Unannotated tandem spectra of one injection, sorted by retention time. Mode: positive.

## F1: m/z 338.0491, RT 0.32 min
|m/z (Th)|relative abundance|
|---:|---:|
|71.034|171|
|88.059|166|
|177.033|999|
|179.030|982|
|232.029|83|
|285.030|133|

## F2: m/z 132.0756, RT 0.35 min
|m/z (Th)|relative abundance|
|---:|---:|
|58.068|130|
|68.046|50|
|68.052|74|
|86.054|64|
|86.093|801|
|87.051|109|
|90.051|999|
|114.062|192|
|114.136|64|

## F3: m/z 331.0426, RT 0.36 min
|m/z (Th)|relative abundance|
|---:|---:|
|128.005|63|
|137.038|65|
|138.022|61|
|149.023|42|
|181.066|47|
|183.045|84|
|207.042|206|
|210.996|70|
|211.080|40|
|225.058|216|
|225.101|109|
|226.113|42|
|241.096|43|
|255.144|55|
|269.040|196|
|271.026|46|
|271.133|80|
|284.117|58|
|287.054|302|
|296.128|54|
|299.141|105|
|331.046|999|

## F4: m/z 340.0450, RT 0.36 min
|m/z (Th)|relative abundance|
|---:|---:|
|71.040|143|
|73.033|47|
|88.064|112|
|90.062|64|
|111.046|73|
|139.115|89|
|149.023|81|
|155.069|183|
|157.122|67|
|173.080|261|
|176.064|124|
|177.044|277|
|179.039|999|
|181.038|372|
|217.105|687|
|234.041|63|
|287.047|201|
|302.027|48|
|305.140|96|
|305.164|126|
|323.102|155|
|323.170|320|

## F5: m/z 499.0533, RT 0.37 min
|m/z (Th)|relative abundance|
|---:|---:|
|80.950|227|
|96.924|376|
|104.991|220|
|135.005|494|
|186.993|568|
|200.855|250|
|203.053|872|
|207.013|445|
|217.104|260|
|236.877|224|
|246.955|277|
|258.815|243|
|260.922|427|
|264.959|308|
|268.996|508|
|299.005|545|
|318.769|852|
|318.967|270|
|322.936|226|
|390.707|623|
|392.707|999|
|482.265|221|

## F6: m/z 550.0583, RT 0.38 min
|m/z (Th)|relative abundance|
|---:|---:|
|104.993|197|
|160.037|195|
|176.065|255|
|186.996|276|
|187.999|281|
|217.106|151|
|244.955|576|
|245.964|201|
|268.992|379|
|270.004|169|
|270.797|494|
|272.795|191|
|384.913|151|
|388.711|278|
|390.701|246|
|390.711|148|
|409.964|156|
|466.915|269|
|467.927|999|
|468.124|166|
|508.723|521|
|513.910|224|

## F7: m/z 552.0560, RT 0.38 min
|m/z (Th)|relative abundance|
|---:|---:|
|112.894|193|
|135.003|141|
|136.943|227|
|187.000|320|
|202.974|138|
|244.956|342|
|246.950|191|
|247.946|229|
|260.922|196|
|268.999|518|
|269.998|279|
|318.985|130|
|386.911|191|
|388.710|144|
|392.704|192|
|392.905|144|
|408.965|368|
|409.959|197|
|411.965|999|
|469.908|210|
|469.927|282|
|470.123|158|

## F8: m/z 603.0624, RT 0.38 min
|m/z (Th)|relative abundance|
|---:|---:|
|112.893|427|
|114.894|458|
|135.003|279|
|238.879|442|
|260.929|563|
|262.924|449|
|276.897|592|
|291.112|934|
|294.872|361|
|299.012|749|
|378.924|292|
|418.864|532|
|438.777|356|
|438.968|293|
|460.844|386|
|462.830|999|
|520.789|274|
|520.973|447|
|521.235|320|
|542.867|449|
|542.911|326|
|559.235|473|

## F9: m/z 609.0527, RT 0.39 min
|m/z (Th)|relative abundance|
|---:|---:|
|112.895|999|
|136.940|620|
|244.952|598|
|260.925|626|
|268.998|586|
|270.827|529|
|276.900|575|
|278.896|708|
|280.899|538|
|284.972|875|
|292.875|886|
|294.875|686|
|300.945|713|
|384.908|656|
|444.696|556|
|444.906|891|
|466.935|597|
|468.750|680|
|468.915|727|
|510.936|579|
|526.906|874|
|526.942|512|

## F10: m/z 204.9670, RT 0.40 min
|m/z (Th)|relative abundance|
|---:|---:|
|91.050|98|
|98.916|68|
|104.990|126|
|115.052|102|
|117.057|130|
|118.058|235|
|122.920|147|
|122.958|999|
|132.073|157|
|136.933|64|
|142.056|49|
|143.069|155|
|144.918|74|
|146.050|451|
|159.086|120|
|188.061|620|

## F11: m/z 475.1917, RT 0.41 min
|m/z (Th)|relative abundance|
|---:|---:|
|112.896|67|
|114.892|190|
|136.939|78|
|138.936|23|
|218.942|29|
|234.917|19|
|278.899|19|
|292.874|60|
|294.873|343|
|294.931|32|
|310.850|39|
|316.921|17|
|318.920|14|
|376.869|19|
|376.934|33|
|392.906|45|
|473.678|16|
|475.192|999|

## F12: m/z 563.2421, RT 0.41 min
|m/z (Th)|relative abundance|
|---:|---:|
|136.940|727|
|202.968|113|
|218.943|583|
|234.916|114|
|284.971|238|
|292.875|44|
|300.946|999|
|316.920|392|
|382.949|245|
|398.921|250|
|464.950|620|
|480.923|421|
|563.245|833|

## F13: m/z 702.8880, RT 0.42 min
|m/z (Th)|relative abundance|
|---:|---:|
|112.895|310|
|136.940|544|
|218.941|415|
|234.916|547|
|276.902|696|
|284.971|324|
|292.875|999|
|294.872|276|
|300.943|611|
|308.852|319|
|310.838|300|
|316.920|592|
|332.895|429|
|408.829|358|
|440.909|653|
|480.928|382|
|506.800|542|
|522.910|557|
|538.880|930|
|604.771|964|
|643.190|263|
|702.897|926|

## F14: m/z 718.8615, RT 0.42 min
|m/z (Th)|relative abundance|
|---:|---:|
|112.896|140|
|136.940|161|
|218.943|179|
|234.915|117|
|276.902|359|
|292.875|692|
|300.946|179|
|316.922|211|
|374.881|92|
|382.947|68|
|398.925|94|
|440.906|171|
|456.881|355|
|472.855|165|
|480.926|115|
|538.884|459|
|546.962|68|
|554.858|359|
|562.933|128|
|620.876|73|
|620.897|140|
|718.860|999|

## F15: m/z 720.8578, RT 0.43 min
|m/z (Th)|relative abundance|
|---:|---:|
|136.939|111|
|218.944|107|
|270.828|103|
|276.899|150|
|278.898|282|
|284.977|97|
|292.875|304|
|294.874|547|
|300.945|202|
|316.924|132|
|376.927|183|
|392.904|126|
|442.902|160|
|458.877|337|
|474.844|136|
|524.735|109|
|538.889|97|
|540.881|469|
|556.857|342|
|622.714|116|
|622.873|284|
|720.852|999|

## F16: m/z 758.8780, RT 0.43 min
|m/z (Th)|relative abundance|
|---:|---:|
|136.939|179|
|218.941|250|
|234.917|146|
|284.972|36|
|300.946|387|
|316.919|670|
|332.893|74|
|382.947|87|
|398.922|237|
|414.895|101|
|464.949|112|
|480.923|567|
|496.899|299|
|562.927|314|
|578.902|745|
|594.877|205|
|660.902|286|
|676.878|39|
|758.879|999|

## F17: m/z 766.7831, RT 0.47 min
|m/z (Th)|relative abundance|
|---:|---:|
|112.895|98|
|136.939|174|
|218.943|170|
|234.917|427|
|292.874|888|
|300.945|200|
|308.846|355|
|316.918|432|
|332.894|316|
|390.852|212|
|414.896|264|
|472.851|455|
|488.828|607|
|496.895|119|
|512.876|97|
|570.829|496|
|578.900|293|
|586.805|550|
|594.873|165|
|668.805|602|
|676.877|142|
|766.779|999|

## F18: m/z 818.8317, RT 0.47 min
|m/z (Th)|relative abundance|
|---:|---:|
|136.938|490|
|234.920|736|
|292.872|571|
|294.870|685|
|300.946|398|
|316.914|829|
|332.891|572|
|334.886|475|
|376.932|672|
|392.906|799|
|458.879|406|
|474.846|457|
|540.880|596|
|540.927|510|
|556.903|999|
|622.886|846|
|638.834|403|
|638.868|353|
|638.918|821|
|654.885|496|
|720.865|482|
|720.898|402|

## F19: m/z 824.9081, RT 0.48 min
|m/z (Th)|relative abundance|
|---:|---:|
|136.939|177|
|218.942|161|
|234.915|319|
|300.945|427|
|316.920|307|
|332.895|393|
|334.895|141|
|464.950|272|
|480.926|321|
|496.901|186|
|528.842|169|
|530.845|301|
|546.957|198|
|562.918|367|
|578.891|200|
|626.826|196|
|628.824|406|
|644.938|174|
|660.905|150|
|726.929|174|
|764.737|176|
|824.916|999|

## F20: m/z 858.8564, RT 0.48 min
|m/z (Th)|relative abundance|
|---:|---:|
|218.941|91|
|300.947|115|
|316.920|289|
|318.917|209|
|332.893|113|
|334.887|114|
|398.920|117|
|400.926|87|
|480.925|184|
|482.921|172|
|496.898|161|
|498.899|237|
|564.928|98|
|578.905|198|
|580.902|325|
|596.858|103|
|662.910|117|
|676.872|95|
|678.869|222|
|758.883|83|
|760.876|250|
|858.852|999|

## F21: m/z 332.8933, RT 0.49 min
|m/z (Th)|relative abundance|
|---:|---:|
|136.940|999|
|234.917|632|
|332.894|155|

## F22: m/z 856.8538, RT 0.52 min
|m/z (Th)|relative abundance|
|---:|---:|
|136.944|90|
|176.876|107|
|218.943|175|
|234.910|87|
|234.919|114|
|300.941|126|
|316.919|402|
|398.925|213|
|425.135|153|
|426.141|84|
|453.185|99|
|471.040|478|
|471.141|130|
|471.165|529|
|480.916|125|
|496.904|280|
|562.936|97|
|578.898|298|
|594.866|160|
|660.900|90|
|758.886|269|
|856.856|999|

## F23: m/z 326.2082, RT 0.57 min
|m/z (Th)|relative abundance|
|---:|---:|
|88.113|77|
|208.050|73|
|209.057|144|
|219.142|33|
|222.066|67|
|223.073|100|
|230.037|47|
|244.035|88|
|249.078|172|
|250.093|62|
|258.043|45|
|266.154|46|
|285.056|113|
|290.111|181|
|291.117|817|
|309.058|89|
|309.226|109|
|326.208|999|

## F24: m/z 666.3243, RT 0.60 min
|m/z (Th)|relative abundance|
|---:|---:|
|155.071|55|
|173.076|52|
|409.171|70|
|415.209|139|
|432.235|98|
|433.209|82|
|434.244|41|
|437.195|145|
|438.200|214|
|439.197|150|
|453.168|454|
|454.166|105|
|456.181|53|
|605.280|134|
|649.304|999|
|666.333|602|

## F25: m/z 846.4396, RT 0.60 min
|m/z (Th)|relative abundance|
|---:|---:|
|119.085|132|
|281.138|77|
|415.209|999|
|432.235|427|
|846.438|172|

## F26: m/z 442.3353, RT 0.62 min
|m/z (Th)|relative abundance|
|---:|---:|
|57.072|66|
|59.054|67|
|117.092|164|
|133.089|89|
|175.131|83|
|177.108|52|
|233.159|44|
|233.174|88|
|327.198|173|
|361.301|129|
|379.324|57|
|389.280|172|
|407.286|78|
|425.306|945|
|442.337|999|

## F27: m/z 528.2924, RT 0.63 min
|m/z (Th)|relative abundance|
|---:|---:|
|89.064|51|
|114.064|104|
|114.098|53|
|119.085|453|
|135.080|202|
|235.182|57|
|327.200|133|
|415.211|999|
|453.169|66|
|454.171|103|
|475.359|87|
|475.378|67|
|493.386|137|
|511.345|42|
|511.380|97|
|528.300|196|

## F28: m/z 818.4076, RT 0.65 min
|m/z (Th)|relative abundance|
|---:|---:|
|119.085|121|
|281.139|65|
|387.180|231|
|404.203|123|
|415.210|999|
|432.236|538|
|818.407|205|

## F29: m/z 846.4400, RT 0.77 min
|m/z (Th)|relative abundance|
|---:|---:|
|119.086|113|
|281.138|61|
|415.210|999|
|432.237|371|
|846.437|138|

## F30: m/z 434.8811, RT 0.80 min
|m/z (Th)|relative abundance|
|---:|---:|
|80.973|14|
|98.984|293|
|107.090|18|
|119.086|99|
|120.089|60|
|121.092|19|
|135.079|33|
|136.083|29|
|208.950|92|
|210.949|259|
|212.947|80|
|283.145|17|
|320.917|109|
|322.913|294|
|324.912|100|
|417.218|223|
|418.223|48|
|434.883|999|

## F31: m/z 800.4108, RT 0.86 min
|m/z (Th)|relative abundance|
|---:|---:|
|119.086|135|
|281.139|60|
|313.119|130|
|369.181|564|
|386.209|325|
|415.211|999|
|432.236|389|
|800.403|232|

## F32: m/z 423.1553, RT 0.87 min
|m/z (Th)|relative abundance|
|---:|---:|
|176.015|7|
|214.983|13|
|219.177|16|
|293.037|7|
|294.035|10|
|346.013|59|
|346.029|9|
|349.094|13|
|350.097|50|
|363.132|6|
|370.288|7|
|370.317|8|
|388.313|40|
|405.167|11|
|406.161|127|
|406.325|15|
|423.157|999|

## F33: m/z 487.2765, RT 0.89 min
|m/z (Th)|relative abundance|
|---:|---:|
|59.062|374|
|88.115|83|
|89.116|32|
|145.090|19|
|171.136|25|
|245.222|21|
|281.249|37|
|299.275|19|
|415.352|18|
|434.372|23|
|452.359|47|
|470.239|21|
|470.364|24|
|487.281|999|

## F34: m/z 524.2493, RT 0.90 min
|m/z (Th)|relative abundance|
|---:|---:|
|331.129|100|
|377.092|49|
|387.194|66|
|395.099|198|
|433.154|57|
|451.162|999|
|507.225|80|
|524.254|160|

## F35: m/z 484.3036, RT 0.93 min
|m/z (Th)|relative abundance|
|---:|---:|
|88.113|482|
|263.196|39|
|279.229|33|
|305.243|38|
|331.258|45|
|333.281|37|
|371.323|33|
|389.340|116|
|395.330|52|
|403.355|442|
|413.338|442|
|431.349|772|
|449.360|620|
|467.371|667|
|484.304|999|

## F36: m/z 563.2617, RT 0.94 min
|m/z (Th)|relative abundance|
|---:|---:|
|59.062|185|
|346.030|9|
|420.959|13|
|459.166|19|
|481.201|11|
|483.399|12|
|503.127|26|
|503.312|78|
|507.207|15|
|519.106|22|
|521.301|11|
|527.294|8|
|563.263|999|

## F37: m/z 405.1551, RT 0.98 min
|m/z (Th)|relative abundance|
|---:|---:|
|106.073|51|
|119.093|83|
|121.067|172|
|129.055|130|
|133.066|379|
|134.068|115|
|135.069|102|
|157.105|57|
|159.115|58|
|175.014|212|
|176.024|61|
|187.110|298|
|209.188|149|
|233.107|52|
|293.035|310|
|332.118|84|
|337.188|140|
|349.094|999|
|387.328|173|
|388.184|903|
|388.314|158|

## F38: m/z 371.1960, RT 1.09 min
|m/z (Th)|relative abundance|
|---:|---:|
|59.062|999|
|88.114|66|
|129.058|120|
|157.103|74|
|185.129|112|
|268.253|135|
|268.270|58|
|311.188|83|
|315.140|167|
|371.196|808|

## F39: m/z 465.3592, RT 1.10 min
|m/z (Th)|relative abundance|
|---:|---:|
|59.063|152|
|119.080|108|
|131.092|151|
|133.066|228|
|135.072|51|
|159.119|111|
|187.112|120|
|337.190|241|
|404.997|353|
|405.164|999|
|405.220|88|
|412.308|178|
|421.006|90|
|429.321|45|
|429.345|45|
|447.338|464|

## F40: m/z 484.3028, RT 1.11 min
|m/z (Th)|relative abundance|
|---:|---:|
|88.114|168|
|89.059|73|
|133.088|94|
|177.106|45|
|273.249|45|
|279.235|64|
|291.235|79|
|293.244|79|
|305.252|78|
|319.221|62|
|327.200|194|
|337.245|42|
|389.344|142|
|403.358|339|
|413.341|343|
|421.367|223|
|431.349|667|
|449.305|49|
|449.361|513|
|467.333|57|
|467.362|999|

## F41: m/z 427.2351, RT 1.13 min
|m/z (Th)|relative abundance|
|---:|---:|
|59.062|358|
|88.114|29|
|119.082|35|
|315.174|36|
|323.030|51|
|329.104|22|
|337.866|42|
|341.043|30|
|344.981|45|
|354.149|30|
|367.200|54|
|409.335|25|
|410.322|16|
|427.231|999|

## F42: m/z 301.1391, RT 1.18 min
|m/z (Th)|relative abundance|
|---:|---:|
|180.978|160|
|256.117|22|
|284.221|530|
|301.141|999|

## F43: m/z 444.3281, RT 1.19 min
|m/z (Th)|relative abundance|
|---:|---:|
|89.056|34|
|119.082|30|
|121.063|75|
|133.087|119|
|147.080|44|
|165.092|98|
|177.111|24|
|179.148|32|
|209.118|52|
|233.183|64|
|263.239|59|
|271.154|35|
|273.049|40|
|277.212|79|
|281.244|40|
|315.176|533|
|347.316|34|
|391.328|36|
|427.208|50|
|427.286|146|
|427.307|419|
|444.326|999|

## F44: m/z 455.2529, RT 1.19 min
|m/z (Th)|relative abundance|
|---:|---:|
|59.062|999|
|177.135|44|
|228.202|50|
|395.354|66|
|419.353|228|
|437.865|52|
|455.256|647|

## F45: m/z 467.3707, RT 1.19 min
|m/z (Th)|relative abundance|
|---:|---:|
|133.065|53|
|163.118|89|
|163.147|148|
|233.146|106|
|319.234|372|
|319.259|372|
|389.341|365|
|403.357|46|
|407.174|187|
|413.321|47|
|413.342|400|
|414.317|236|
|431.341|999|
|432.322|378|
|449.338|368|
|449.367|564|
|450.330|295|

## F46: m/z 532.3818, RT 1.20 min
|m/z (Th)|relative abundance|
|---:|---:|
|89.064|14|
|133.086|30|
|167.103|14|
|177.112|22|
|209.123|20|
|233.188|16|
|262.180|22|
|263.235|18|
|277.211|40|
|281.246|29|
|315.168|26|
|359.218|27|
|403.230|68|
|473.187|12|
|473.209|42|
|479.318|12|
|497.357|12|
|514.382|29|
|515.352|197|
|515.386|20|
|515.426|37|
|532.389|999|

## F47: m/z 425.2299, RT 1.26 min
|m/z (Th)|relative abundance|
|---:|---:|
|59.063|43|
|133.065|999|
|135.079|44|
|141.091|278|
|177.120|200|
|187.116|103|
|215.025|82|
|233.119|286|
|249.110|89|
|291.159|569|
|304.997|131|
|352.086|70|
|365.238|107|
|390.332|111|

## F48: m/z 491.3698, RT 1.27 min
|m/z (Th)|relative abundance|
|---:|---:|
|59.062|67|
|104.107|167|
|166.063|296|
|184.073|999|
|237.184|67|
|251.200|69|
|357.271|41|
|430.297|68|
|431.244|227|
|431.283|45|
|473.364|755|
|489.755|242|

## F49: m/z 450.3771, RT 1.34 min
|m/z (Th)|relative abundance|
|---:|---:|
|55.055|67|
|73.066|275|
|145.122|472|
|155.068|99|
|217.179|130|
|289.236|88|
|349.161|57|
|361.292|50|
|406.209|26|
|409.172|35|
|415.316|116|
|433.151|200|
|433.176|62|
|433.203|191|
|433.347|514|
|450.375|999|

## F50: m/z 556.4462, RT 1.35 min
|m/z (Th)|relative abundance|
|---:|---:|
|343.263|59|
|361.271|42|
|379.280|100|
|391.357|91|
|503.411|316|
|521.419|999|
|539.427|419|

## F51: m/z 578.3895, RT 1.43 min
|m/z (Th)|relative abundance|
|---:|---:|
|184.072|136|
|451.164|54|
|502.326|57|
|520.337|999|
|561.271|47|
|578.389|147|

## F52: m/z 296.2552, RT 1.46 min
|m/z (Th)|relative abundance|
|---:|---:|
|57.071|32|
|88.075|67|
|121.036|67|
|149.023|803|
|166.014|79|
|184.021|72|
|205.083|145|
|279.151|79|
|279.180|61|
|279.228|143|
|296.258|999|

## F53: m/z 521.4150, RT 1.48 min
|m/z (Th)|relative abundance|
|---:|---:|
|104.107|204|
|105.111|55|
|125.000|64|
|184.073|999|
|185.076|276|
|503.331|416|

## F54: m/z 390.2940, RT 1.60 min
|m/z (Th)|relative abundance|
|---:|---:|
|83.086|38|
|263.235|45|
|314.115|32|
|314.131|49|
|332.147|125|
|349.051|103|
|355.284|155|
|373.314|53|
|390.295|999|

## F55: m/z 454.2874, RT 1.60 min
|m/z (Th)|relative abundance|
|---:|---:|
|155.005|81|
|179.101|46|
|282.282|44|
|313.273|999|
|313.301|46|
|413.264|106|
|419.355|196|
|436.281|469|
|437.349|127|
|454.291|901|

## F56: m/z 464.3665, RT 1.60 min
|m/z (Th)|relative abundance|
|---:|---:|
|95.088|59|
|131.084|60|
|135.079|80|
|145.098|43|
|149.098|88|
|163.148|190|
|171.139|70|
|187.146|130|
|205.157|232|
|223.169|999|
|313.219|76|
|383.330|133|
|387.323|93|
|393.318|94|
|401.337|154|
|411.322|290|
|429.334|406|
|447.120|45|
|447.170|45|
|447.347|966|
|464.367|637|

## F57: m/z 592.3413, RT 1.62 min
|m/z (Th)|relative abundance|
|---:|---:|
|95.085|16|
|104.106|28|
|277.215|88|
|279.232|245|
|521.433|28|
|533.263|376|
|539.426|19|
|547.271|17|
|557.452|385|
|574.452|29|
|575.460|36|
|592.335|999|

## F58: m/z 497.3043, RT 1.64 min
|m/z (Th)|relative abundance|
|---:|---:|
|86.097|41|
|104.107|180|
|105.110|48|
|125.000|64|
|184.073|999|
|185.076|324|
|314.275|52|
|479.330|392|

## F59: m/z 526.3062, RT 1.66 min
|m/z (Th)|relative abundance|
|---:|---:|
|59.063|150|
|104.110|284|
|133.089|44|
|179.142|51|
|184.075|26|
|186.077|117|
|195.125|35|
|261.119|31|
|327.200|388|
|459.238|135|
|466.129|27|
|467.251|82|
|467.271|321|
|467.288|55|
|475.211|179|
|483.234|83|
|485.310|181|
|491.391|392|
|509.376|28|
|509.403|171|
|518.320|314|
|526.301|999|

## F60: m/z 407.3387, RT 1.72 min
|m/z (Th)|relative abundance|
|---:|---:|
|89.062|330|
|133.086|186|
|239.144|999|
|317.143|96|
|407.336|435|

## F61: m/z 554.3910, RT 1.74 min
|m/z (Th)|relative abundance|
|---:|---:|
|184.073|158|
|478.329|59|
|496.338|999|
|554.394|114|

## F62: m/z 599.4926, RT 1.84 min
|m/z (Th)|relative abundance|
|---:|---:|
|319.194|999|
|337.205|132|

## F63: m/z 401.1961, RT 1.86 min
|m/z (Th)|relative abundance|
|---:|---:|
|85.030|65|
|86.030|22|
|89.115|17|
|119.088|39|
|228.194|78|
|281.177|118|
|282.279|10|
|319.193|63|
|335.281|32|
|335.303|32|
|341.087|11|
|341.188|210|
|342.270|44|
|352.322|157|
|359.211|17|
|366.316|56|
|384.348|156|
|401.196|999|

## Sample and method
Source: Homo sapiens
Clinical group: control
Material: plasma
Dataset: Metabolomics Workbench ST000669 - GNPS - Characterization of Retinal Exudates in Coats Disease - lipid profile
